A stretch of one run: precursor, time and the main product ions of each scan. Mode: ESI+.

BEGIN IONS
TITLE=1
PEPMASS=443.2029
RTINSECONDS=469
142.9377 21
282.2684 5
363.2475 15
383.1482 4
443.2031 100
END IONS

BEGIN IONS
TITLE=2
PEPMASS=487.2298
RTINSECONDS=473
142.9394 9
365.1427 14
367.2802 6
383.1585 11
401.1649 17
407.2721 7
419.1765 14
420.1874 7
437.1892 8
487.2291 100
END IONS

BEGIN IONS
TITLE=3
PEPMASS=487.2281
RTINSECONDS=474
142.9409 12
365.1432 9
367.2750 11
383.1498 11
401.1658 12
407.2731 9
419.1760 22
420.1795 5
437.1895 9
487.2287 100
END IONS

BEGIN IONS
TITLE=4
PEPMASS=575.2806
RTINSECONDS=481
142.9420 5
149.0251 5
455.3279 7
456.3371 5
495.3216 5
575.2819 100
END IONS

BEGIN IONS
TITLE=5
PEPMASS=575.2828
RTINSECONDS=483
455.3377 12
456.3394 4
495.3322 4
575.2839 100
END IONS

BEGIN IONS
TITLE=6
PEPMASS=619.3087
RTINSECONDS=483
499.3653 4
500.3646 4
619.3093 100
END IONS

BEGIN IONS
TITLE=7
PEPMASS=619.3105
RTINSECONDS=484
265.1050 2
499.3622 8
500.3606 2
539.3570 2
617.3558 1
619.3090 100
END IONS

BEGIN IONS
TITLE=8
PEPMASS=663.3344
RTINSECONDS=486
265.1018 1
543.3801 6
544.3842 3
562.3989 1
563.3984 2
583.3712 2
661.3947 1
663.3344 100
END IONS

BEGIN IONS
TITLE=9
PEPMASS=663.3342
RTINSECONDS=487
543.3928 5
544.3851 4
663.3358 100
END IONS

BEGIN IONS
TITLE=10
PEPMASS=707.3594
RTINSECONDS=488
587.4148 3
605.4080 3
607.4235 6
707.3614 100
END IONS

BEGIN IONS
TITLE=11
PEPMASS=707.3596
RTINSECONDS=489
587.4126 5
607.4268 4
707.3595 100
END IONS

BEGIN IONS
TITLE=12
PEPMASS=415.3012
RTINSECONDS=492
319.1900 5
354.3378 10
415.3020 100
END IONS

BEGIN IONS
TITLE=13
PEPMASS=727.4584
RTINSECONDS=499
727.4567 100
END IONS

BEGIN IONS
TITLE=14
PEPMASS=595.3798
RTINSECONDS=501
509.2727 4
595.3793 100
END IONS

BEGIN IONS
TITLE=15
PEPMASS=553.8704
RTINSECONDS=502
133.0894 8
465.2491 6
466.2458 5
551.3532 100
552.3597 57
END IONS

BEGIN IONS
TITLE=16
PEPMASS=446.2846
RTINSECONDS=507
177.1131 16
333.1931 15
437.2279 19
444.3373 12
446.2798 100
END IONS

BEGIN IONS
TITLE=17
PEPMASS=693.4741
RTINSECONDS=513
693.4735 100
END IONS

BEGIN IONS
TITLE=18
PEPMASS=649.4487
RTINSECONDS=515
649.4495 100
END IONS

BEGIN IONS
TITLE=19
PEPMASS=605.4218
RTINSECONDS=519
605.4215 100
END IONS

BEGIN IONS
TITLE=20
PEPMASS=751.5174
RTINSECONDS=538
751.5177 100
END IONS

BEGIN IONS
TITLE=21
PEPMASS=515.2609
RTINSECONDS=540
142.9385 12
395.3125 6
435.2954 4
515.2610 100
END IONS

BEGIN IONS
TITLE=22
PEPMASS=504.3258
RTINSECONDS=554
133.0870 8
166.0939 5
177.1126 11
188.1030 8
501.3218 6
501.8117 5
504.3258 100
END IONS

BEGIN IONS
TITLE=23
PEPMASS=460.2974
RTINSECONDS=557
133.0882 5
144.0797 8
333.1822 6
377.2139 5
457.3008 5
458.2983 6
460.2971 100
END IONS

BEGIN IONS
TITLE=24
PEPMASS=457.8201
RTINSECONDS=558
144.0745 99
166.0926 56
177.1109 100
333.1859 49
377.2103 61
END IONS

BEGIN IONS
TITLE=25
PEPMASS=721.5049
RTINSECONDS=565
721.5037 100
END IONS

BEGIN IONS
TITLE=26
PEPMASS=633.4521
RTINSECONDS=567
633.4514 100
END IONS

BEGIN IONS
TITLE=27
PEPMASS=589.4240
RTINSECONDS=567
589.4250 100
END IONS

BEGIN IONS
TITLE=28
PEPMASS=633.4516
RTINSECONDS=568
633.2330 1
633.4525 100
END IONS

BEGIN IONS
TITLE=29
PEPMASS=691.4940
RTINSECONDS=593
691.4945 100
END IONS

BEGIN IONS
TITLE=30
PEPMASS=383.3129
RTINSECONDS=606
212.2333 6
338.3766 7
350.3790 4
368.3885 14
383.3120 100
END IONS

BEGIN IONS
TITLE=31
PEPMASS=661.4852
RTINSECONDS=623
661.4859 100
END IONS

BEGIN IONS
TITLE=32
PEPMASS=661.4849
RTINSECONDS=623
661.4838 100
END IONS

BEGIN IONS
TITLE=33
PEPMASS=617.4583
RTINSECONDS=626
617.1039 1
617.4569 100
617.6349 1
END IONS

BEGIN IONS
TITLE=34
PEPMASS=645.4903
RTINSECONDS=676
645.4902 100
END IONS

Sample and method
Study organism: Homo sapiens
MS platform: maXis
Sample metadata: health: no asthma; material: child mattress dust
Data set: Mattress Dust
